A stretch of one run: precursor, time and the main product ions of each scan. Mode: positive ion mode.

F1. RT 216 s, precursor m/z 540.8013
86.097	83
183.149	272
187.144	61
195.113	74
200.139	125
201.124	318
202.124	85
211.144	215
215.139	999
216.142	111
229.155	123
294.179	75
308.196	117
312.190	89
326.205	71
391.231	68
409.242	122
426.270	63

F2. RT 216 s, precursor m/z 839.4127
155.081	153
230.112	158
243.132	88
284.124	999
285.125	161
326.207	99
337.223	158
365.217	195
369.212	233
387.187	105
397.206	622
398.210	137
480.208	159
496.276	291
594.322	302
595.324	108
643.329	768
644.329	220

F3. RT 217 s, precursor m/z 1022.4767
197.127	82
213.121	87
229.153	100
230.112	82
244.128	87
284.123	169
326.205	372
360.192	107
383.192	149
397.206	232
496.274	240
497.279	80
595.343	222
596.345	82
724.384	98
924.503	349
925.508	137
1022.478	999

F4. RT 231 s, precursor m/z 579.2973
120.081	77
141.103	90
167.082	172
169.098	127
183.150	94
185.092	108
195.077	56
207.113	90
212.104	187
229.155	999
230.158	131
235.108	52
238.120	53
256.130	66
309.145	159
314.150	51
326.207	82
534.220	172

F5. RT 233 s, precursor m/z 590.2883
120.081	119
141.103	359
157.098	214
167.082	114
169.098	294
183.149	206
185.093	257
207.113	178
229.155	999
230.159	158
256.130	124
309.143	146
349.147	119
462.233	354
463.236	112
554.767	166
575.318	417
576.320	153

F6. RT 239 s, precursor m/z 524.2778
98.061	383
116.072	260
120.080	389
169.134	914
183.149	256
197.128	631
217.133	670
227.106	327
229.153	420
244.128	403
245.126	266
425.205	353
426.216	772
426.721	323
474.741	999
475.245	646
480.260	295
508.242	260

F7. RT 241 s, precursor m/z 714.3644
130.050	59
147.077	253
155.082	58
183.150	144
211.144	89
213.089	53
215.139	57
217.134	102
227.103	103
229.153	153
230.113	60
244.130	999
245.131	137
261.123	58
337.224	113
365.218	114
399.197	57
656.324	60

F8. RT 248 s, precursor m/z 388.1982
110.073	437
120.080	467
129.101	482
136.074	442
169.078	313
171.148	999
205.127	395
229.094	311
264.062	340
265.050	336
297.143	549
311.137	311
318.110	440
346.679	597
368.667	544
369.176	340
378.146	390
381.186	336

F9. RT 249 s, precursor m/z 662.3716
120.081	98
148.060	55
197.128	65
217.132	64
229.156	74
245.114	999
246.116	136
298.176	207
342.180	106
369.250	55
397.245	186
427.271	64
455.264	91
472.291	60
496.312	162
497.312	71
583.324	166
584.326	66

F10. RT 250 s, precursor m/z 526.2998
120.082	192
144.082	242
158.086	394
171.092	999
181.098	613
210.130	201
215.139	781
216.142	266
227.154	944
228.157	215
229.155	260
268.147	243
284.174	411
312.170	473
313.175	233
395.228	663
413.217	465
526.298	189

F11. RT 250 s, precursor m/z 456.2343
85.084	222
110.072	450
116.070	382
129.106	261
130.064	251
136.075	999
137.079	238
155.080	348
169.133	326
197.129	333
199.109	315
229.098	278
235.143	403
292.124	229
325.176	248
373.701	259
382.218	234
396.714	224

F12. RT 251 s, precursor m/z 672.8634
169.134	464
171.113	585
171.149	125
197.129	640
199.108	727
199.143	168
245.114	897
246.116	167
280.166	200
296.197	522
298.176	999
299.179	152
369.249	212
395.263	129
397.245	762
398.246	148
473.275	263
496.313	292

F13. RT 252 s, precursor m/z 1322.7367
298.176	76
397.244	168
398.246	62
455.264	97
496.312	275
497.316	79
583.324	200
584.326	61
593.367	60
827.431	999
828.433	434
829.436	100
926.495	57
950.571	83
951.574	50
1078.630	184
1079.633	75
1322.740	852

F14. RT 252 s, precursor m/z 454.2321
169.134	999
171.149	510
197.128	748
199.145	395
325.171	362
369.676	218
373.699	280
374.202	214
381.713	580
382.216	215
396.209	249
397.153	232
404.221	256
419.214	246
430.240	263
433.193	272
445.745	378
446.247	328

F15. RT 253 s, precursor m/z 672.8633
169.134	444
171.113	535
171.150	125
197.129	535
199.108	780
199.143	239
245.113	931
246.117	132
280.166	223
296.196	341
297.200	142
298.175	999
299.178	142
369.249	183
397.243	724
473.275	129
496.312	236
672.861	168

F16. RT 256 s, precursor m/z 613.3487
110.072	272
116.070	429
155.082	322
183.148	634
201.123	948
202.124	257
211.144	393
212.103	999
217.131	339
229.117	393
229.155	505
230.114	491
251.148	359
259.155	411
309.155	287
336.695	275
348.201	278
461.280	268

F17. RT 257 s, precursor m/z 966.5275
169.134	22
197.128	32
263.138	136
310.140	37
360.191	999
361.193	248
362.197	30
381.213	40
409.207	112
410.212	26
428.209	45
459.260	42
460.264	24
480.280	49
508.275	175
509.279	62
607.343	95
608.346	52

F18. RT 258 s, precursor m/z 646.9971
120.082	345
126.056	273
183.151	320
211.144	374
216.100	305
226.118	294
229.154	777
244.127	334
266.124	705
296.161	349
323.175	355
326.206	290
331.159	503
360.194	356
363.179	537
419.720	399
428.213	999
628.292	326

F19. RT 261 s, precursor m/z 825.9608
169.134	143
197.129	253
199.108	254
227.103	494
229.119	156
230.115	376
296.198	284
331.163	191
342.181	154
344.182	999
345.184	191
455.265	134
583.325	442
584.327	169
626.351	164
707.408	182
725.421	363
726.422	144

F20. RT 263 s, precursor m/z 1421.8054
199.108	88
298.175	180
342.177	114
397.242	240
455.264	167
496.312	522
497.314	146
583.324	365
584.325	106
593.362	91
926.499	843
927.500	679
928.504	245
950.568	107
951.570	139
1078.631	261
1079.636	143
1421.807	999

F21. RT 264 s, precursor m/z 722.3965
169.135	250
171.113	388
171.147	198
183.150	252
197.129	487
199.108	666
227.105	227
229.157	510
244.127	396
245.113	351
296.197	258
298.175	999
344.180	278
369.247	198
397.242	801
398.246	363
496.309	410
722.393	235

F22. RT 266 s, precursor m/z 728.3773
116.069	169
169.134	754
197.129	330
229.155	200
230.111	179
245.114	999
292.127	153
296.195	202
310.139	453
367.269	159
381.211	592
409.208	939
410.209	244
480.284	192
508.276	398
509.277	161
583.322	167
728.385	156

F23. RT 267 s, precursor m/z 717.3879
169.134	453
197.129	109
245.114	999
246.118	123
292.129	135
310.139	259
342.181	194
358.212	114
381.214	384
409.208	552
410.211	121
455.264	194
472.292	104
480.281	113
508.274	365
509.281	117
583.323	424
584.322	164

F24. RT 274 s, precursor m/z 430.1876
110.074	268
120.078	195
159.088	201
211.145	268
272.130	302
301.143	192
310.153	345
311.119	216
324.154	251
333.161	239
345.670	330
358.666	239
359.662	230
385.190	208
394.193	999
394.695	418
395.196	220
430.188	794

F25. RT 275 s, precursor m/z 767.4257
169.135	439
199.108	323
227.102	414
292.131	159
310.139	428
342.181	300
344.182	770
345.184	186
381.212	613
409.209	999
410.213	308
455.266	195
480.285	221
508.279	704
509.282	260
583.327	524
584.331	268
607.349	181

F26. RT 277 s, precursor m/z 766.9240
120.081	200
169.134	690
199.109	352
227.104	440
310.140	485
342.182	309
344.182	921
381.214	627
409.209	999
410.213	251
455.267	332
472.291	210
480.281	273
508.278	688
509.281	260
555.330	230
583.325	611
584.328	306

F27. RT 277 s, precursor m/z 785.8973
169.134	427
211.138	210
215.137	193
217.140	210
229.158	300
296.201	202
310.142	227
328.179	246
344.180	188
356.182	198
483.225	319
508.280	241
536.781	246
583.333	200
600.318	293
736.360	458
736.859	216
785.897	999

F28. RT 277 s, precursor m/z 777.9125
169.135	430
170.139	332
183.147	344
197.127	372
211.144	263
227.106	420
229.156	440
244.130	270
292.133	433
296.198	313
310.143	598
344.182	477
381.211	733
409.205	999
480.286	270
508.274	615
509.279	290
601.333	329

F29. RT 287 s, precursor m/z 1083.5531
183.151	236
229.157	174
230.112	173
245.127	219
284.155	135
326.209	195
337.222	167
365.215	214
380.160	146
577.306	144
589.302	155
691.344	171
719.343	236
720.338	154
761.407	146
813.108	137
1055.545	219
1083.553	999

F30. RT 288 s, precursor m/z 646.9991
110.071	434
120.082	972
216.098	468
217.081	430
226.119	656
229.158	416
230.114	355
266.125	583
278.151	542
296.162	393
314.139	382
331.161	522
363.178	378
364.181	337
377.220	341
395.230	341
428.214	999
607.826	497

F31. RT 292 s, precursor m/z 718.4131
99.063	211
211.146	223
212.101	236
215.139	203
229.154	730
230.109	226
244.125	374
252.136	291
324.269	221
326.209	999
327.210	477
363.177	269
365.219	627
366.217	233
393.213	377
394.214	221
502.080	208
593.310	211

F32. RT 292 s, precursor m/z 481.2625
84.044	73
110.074	187
116.076	71
128.076	81
129.107	122
141.063	86
155.855	73
167.120	74
195.068	69
212.108	91
217.139	71
229.155	107
266.074	93
281.100	76
320.685	69
370.705	71
398.940	73
481.262	999

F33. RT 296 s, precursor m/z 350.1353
202.098	703
208.102	393
215.106	312
223.103	379
232.108	999
238.109	722
244.108	250
245.119	317
246.107	512
253.114	358
258.107	381
262.120	431
268.123	580
274.124	388
275.125	235
276.117	492
288.116	276
297.120	260

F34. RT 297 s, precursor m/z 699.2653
116.074	84
183.148	99
198.123	59
211.145	61
230.109	90
244.125	89
245.130	71
326.206	115
403.247	73
473.662	68
482.712	58
495.576	65
498.248	72
512.194	59
543.258	58
568.721	58
669.672	57
699.263	999

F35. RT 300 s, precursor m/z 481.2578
84.088	113
110.072	175
125.070	99
129.100	176
130.083	102
138.132	122
144.042	148
155.044	100
155.083	117
163.127	99
172.096	95
185.088	126
233.188	122
284.115	133
332.166	98
443.247	100
470.237	98
481.258	999

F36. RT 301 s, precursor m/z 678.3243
120.083	123
183.149	352
201.122	146
211.144	488
212.079	115
212.140	107
217.140	111
229.153	216
258.049	233
325.129	999
326.132	221
326.206	258
327.206	105
353.123	359
354.127	297
450.181	131
451.177	109
521.183	110

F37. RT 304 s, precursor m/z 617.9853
110.074	218
120.082	297
166.059	227
183.149	213
195.112	279
244.130	719
278.151	320
296.160	241
341.182	999
377.222	215
393.969	347
415.974	320
419.732	313
455.988	241
476.005	247
477.996	402
540.006	488
558.013	541

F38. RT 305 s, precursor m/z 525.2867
103.061	124
145.072	95
160.833	94
185.142	97
229.156	103
255.072	95
272.148	137
277.148	95
295.042	95
309.180	158
315.040	102
324.094	103
369.715	94
391.200	133
406.451	133
438.215	133
490.562	108
525.289	999

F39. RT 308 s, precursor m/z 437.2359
105.071	96
129.099	100
160.981	96
166.124	88
177.938	89
195.055	112
212.148	90
213.065	214
215.144	114
233.099	99
238.140	89
267.135	95
280.144	387
283.155	94
314.168	116
328.128	118
375.117	111
437.236	999

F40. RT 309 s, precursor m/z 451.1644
120.079	224
135.023	195
136.059	171
165.033	580
172.098	228
175.016	451
186.114	189
231.078	262
275.068	224
280.146	207
313.119	177
321.034	433
331.130	999
332.139	181
359.234	185
377.092	316
395.101	357
396.106	175

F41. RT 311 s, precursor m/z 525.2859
84.042	85
110.070	210
128.038	77
160.052	83
229.155	109
244.141	81
249.145	115
266.133	100
277.163	89
285.089	83
295.144	100
309.014	96
325.204	97
332.235	85
355.154	78
395.142	86
463.240	86
525.288	999

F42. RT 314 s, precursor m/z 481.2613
116.072	132
130.999	76
137.141	85
164.922	73
175.141	87
203.020	78
227.072	83
241.098	83
245.138	89
283.078	87
283.152	111
299.373	74
306.270	73
359.252	84
363.147	75
422.259	75
426.764	83
481.263	999

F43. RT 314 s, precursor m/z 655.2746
86.099	115
87.050	90
111.073	78
150.058	87
165.113	80
181.099	76
208.093	93
214.043	112
229.157	76
253.098	84
300.088	83
345.151	78
383.205	76
409.160	80
463.131	93
480.683	78
543.559	98
655.272	999

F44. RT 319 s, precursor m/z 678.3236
116.072	135
172.100	84
183.150	853
184.154	82
211.145	624
212.148	109
229.156	103
240.039	188
258.052	276
259.057	56
325.130	999
326.130	223
326.207	234
353.124	919
354.128	127
450.177	245
451.182	81
563.256	61

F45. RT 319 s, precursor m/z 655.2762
86.099	77
91.057	74
197.796	61
231.098	62
233.200	99
279.079	64
279.165	61
283.140	67
314.119	74
409.245	59
414.461	59
417.136	70
425.665	65
449.143	60
515.156	62
572.382	61
642.374	66
655.276	999

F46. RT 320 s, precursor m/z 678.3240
110.072	117
116.071	104
183.150	680
184.157	79
211.145	545
229.158	348
242.036	82
258.050	202
305.682	83
325.128	999
326.131	203
326.209	317
353.124	495
354.126	145
450.174	144
451.173	90
563.261	85
608.777	101

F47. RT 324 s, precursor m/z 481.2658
98.061	311
110.070	258
129.070	273
145.017	277
146.059	273
147.115	266
161.098	460
188.070	999
191.091	296
205.072	281
208.114	273
211.149	479
264.097	254
290.203	270
311.079	266
326.040	258
394.980	341
422.840	314

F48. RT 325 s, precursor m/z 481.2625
105.038	92
130.047	77
130.085	101
159.136	72
172.098	112
197.131	96
198.129	86
222.106	85
230.081	78
243.154	73
248.935	78
293.133	79
321.041	82
331.059	84
355.105	92
424.223	75
436.181	73
481.262	999

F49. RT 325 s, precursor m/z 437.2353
84.081	127
99.987	129
104.112	129
109.105	119
115.083	118
146.058	121
189.058	129
217.110	156
233.190	309
243.021	116
262.990	113
269.115	118
295.189	134
310.176	116
325.889	118
332.663	114
341.128	119
437.238	999

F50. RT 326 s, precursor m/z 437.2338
84.961	116
101.952	80
110.070	153
176.031	81
187.070	79
187.114	76
197.058	82
247.084	84
251.816	88
261.895	99
296.169	80
307.140	80
310.126	76
319.124	76
341.182	75
347.230	78
431.256	86
437.235	999

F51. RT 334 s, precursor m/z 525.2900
110.069	99
136.076	84
152.074	73
156.074	88
168.066	72
172.098	122
188.921	68
190.783	73
210.103	69
223.082	74
233.081	72
312.095	74
312.116	74
312.160	70
326.158	76
334.052	72
473.182	72
525.287	999

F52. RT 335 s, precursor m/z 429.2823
133.068	111
160.125	75
167.099	70
172.099	155
181.083	73
210.073	68
212.094	71
213.114	69
219.119	77
273.042	70
317.057	92
328.157	68
329.880	70
338.167	69
363.056	71
387.237	115
388.235	96
429.282	999

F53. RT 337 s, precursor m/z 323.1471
102.095	71
103.013	70
124.054	83
125.075	69
178.089	77
197.126	94
205.060	95
215.100	100
234.087	91
235.070	88
237.910	81
251.082	89
251.125	198
278.025	87
290.017	118
306.152	69
308.036	117
323.146	999

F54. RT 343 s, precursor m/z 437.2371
98.060	76
127.045	80
136.082	79
151.112	70
156.108	80
159.094	66
163.074	70
196.114	68
207.149	68
243.942	71
253.098	82
254.107	139
307.158	79
317.969	74
322.188	80
353.175	84
367.406	76
437.237	999

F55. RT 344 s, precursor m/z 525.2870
87.043	87
87.061	109
110.070	118
129.103	78
160.112	78
196.172	78
241.072	77
253.266	83
255.158	83
266.116	78
294.130	81
307.143	81
401.668	80
410.082	78
418.205	100
425.156	124
455.943	78
525.288	999

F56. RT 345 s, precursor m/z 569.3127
84.082	195
110.104	138
129.104	212
130.070	144
138.074	183
172.097	493
201.104	160
214.066	158
311.281	195
316.976	148
373.132	142
383.190	206
410.215	152
467.174	142
480.091	162
498.146	152
509.806	144
569.314	999

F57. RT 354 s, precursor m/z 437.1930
64.894	34
110.974	46
129.102	40
130.085	60
161.092	49
211.139	51
212.088	66
212.125	37
213.111	37
215.993	33
216.253	33
229.076	49
249.111	33
251.116	40
266.142	38
303.117	83
304.123	35
437.193	999

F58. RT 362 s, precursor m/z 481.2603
85.049	68
93.046	61
124.059	61
127.072	57
130.063	63
142.968	57
172.098	113
176.071	58
183.097	58
187.114	62
204.057	63
254.099	66
281.168	65
295.232	64
304.200	63
317.078	74
353.070	63
481.260	999

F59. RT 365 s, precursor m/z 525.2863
81.071	84
95.103	71
110.981	105
112.094	76
113.060	83
113.934	75
151.112	91
203.079	71
234.187	75
237.098	71
260.196	107
266.129	83
276.108	77
299.152	86
385.196	72
400.148	92
516.804	78
525.288	999

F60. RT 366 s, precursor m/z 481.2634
138.853	53
170.056	47
172.097	177
186.113	78
187.116	67
211.234	61
220.011	54
227.147	48
230.735	56
254.097	105
275.087	64
283.031	49
334.056	69
339.085	52
369.286	55
421.206	52
437.075	52
481.260	999

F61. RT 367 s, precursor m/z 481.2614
105.069	66
122.107	74
127.086	68
164.998	68
172.098	95
173.100	67
188.932	68
240.087	94
254.097	199
293.120	70
305.168	69
338.148	90
341.193	67
342.979	74
365.206	83
389.272	68
479.251	125
481.262	999

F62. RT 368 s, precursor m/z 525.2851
110.074	97
143.001	93
156.016	110
167.076	96
170.018	94
172.099	195
179.067	109
186.874	101
202.133	96
240.092	142
251.056	93
251.204	98
293.197	98
316.077	98
386.774	120
401.130	103
491.116	97
525.285	999

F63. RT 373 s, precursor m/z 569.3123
86.101	124
93.073	126
144.957	121
167.155	121
174.106	152
200.025	117
295.043	119
337.104	480
338.110	264
387.138	121
401.250	114
476.123	115
477.833	136
487.524	133
515.553	124
556.857	122
567.285	154
569.310	999

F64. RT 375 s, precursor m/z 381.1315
95.087	87
99.079	82
111.076	79
145.108	107
146.060	85
167.014	107
167.161	84
178.137	108
219.178	204
236.126	85
252.081	93
283.081	93
298.833	81
311.100	81
331.217	95
341.344	81
379.245	110
381.130	999

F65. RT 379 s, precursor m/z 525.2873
61.898	93
112.088	88
136.063	138
172.097	152
179.988	88
201.060	95
208.987	84
275.996	83
285.011	98
291.195	84
303.095	91
329.036	135
353.162	84
377.112	84
402.720	80
481.289	87
508.303	87
525.286	999

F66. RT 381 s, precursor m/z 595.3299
120.040	96
120.084	107
229.159	100
240.135	94
266.136	96
270.143	88
279.090	139
317.143	474
318.145	104
323.155	156
335.154	999
336.153	139
353.161	594
354.169	145
377.174	90
391.157	91
482.293	91
595.332	119

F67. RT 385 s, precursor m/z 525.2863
120.081	78
123.084	96
136.064	141
138.095	86
172.097	110
201.041	77
217.125	86
227.102	77
254.102	100
282.122	76
285.125	78
288.063	82
306.994	82
315.212	95
321.693	78
331.178	95
348.016	110
525.288	999

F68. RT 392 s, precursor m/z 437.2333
86.099	105
87.050	73
130.089	96
140.078	90
146.982	69
161.133	69
190.078	78
200.126	71
201.041	72
225.132	71
263.103	73
265.075	77
275.131	73
327.153	73
335.161	88
363.067	79
381.654	73
437.236	999

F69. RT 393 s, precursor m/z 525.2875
88.004	75
89.061	72
91.058	72
115.077	83
183.100	74
223.275	66
226.115	66
231.037	74
249.178	83
267.916	72
276.901	68
307.193	75
331.222	65
361.184	85
391.058	66
408.208	67
456.167	78
525.288	999

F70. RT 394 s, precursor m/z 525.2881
110.070	59
128.062	56
136.062	62
144.905	54
162.002	60
172.096	117
211.096	85
235.128	56
245.132	53
308.186	59
317.108	54
321.925	55
341.174	54
342.053	65
391.200	53
465.241	72
485.136	56
525.286	999

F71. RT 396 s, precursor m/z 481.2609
115.134	83
115.963	71
164.930	70
171.118	69
172.096	92
173.092	67
190.158	68
212.096	71
235.122	64
286.136	65
295.154	77
326.011	81
327.840	69
359.995	70
361.142	76
385.824	70
431.165	70
481.261	999

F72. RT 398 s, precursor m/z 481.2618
87.046	76
111.084	59
121.029	51
172.099	127
189.052	53
191.148	59
211.145	64
212.089	63
217.069	59
253.136	59
254.098	68
268.945	53
293.214	54
323.224	86
340.199	53
479.212	68
479.282	77
481.262	999

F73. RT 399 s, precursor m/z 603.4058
192.997	87
230.120	67
231.963	72
247.094	78
254.095	84
306.134	66
308.965	67
313.225	67
321.233	90
339.275	77
340.081	74
342.969	70
357.029	67
363.245	74
498.247	67
561.363	137
601.258	74
603.409	999

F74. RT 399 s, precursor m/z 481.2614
110.108	82
129.070	87
165.011	75
168.988	75
172.095	103
183.049	90
205.057	76
220.940	109
254.099	195
264.126	83
268.069	80
340.987	78
395.017	103
404.466	76
440.131	88
465.675	84
479.243	99
481.259	999

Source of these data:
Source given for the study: environmental samples
Acquired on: maXis
Preparation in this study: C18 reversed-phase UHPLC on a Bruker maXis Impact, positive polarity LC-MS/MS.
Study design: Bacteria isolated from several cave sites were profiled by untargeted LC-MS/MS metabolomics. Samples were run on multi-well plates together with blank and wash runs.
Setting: cave
Material: bacterial isolate
Study: Cave Bacteria Metabolic Profiling
Repository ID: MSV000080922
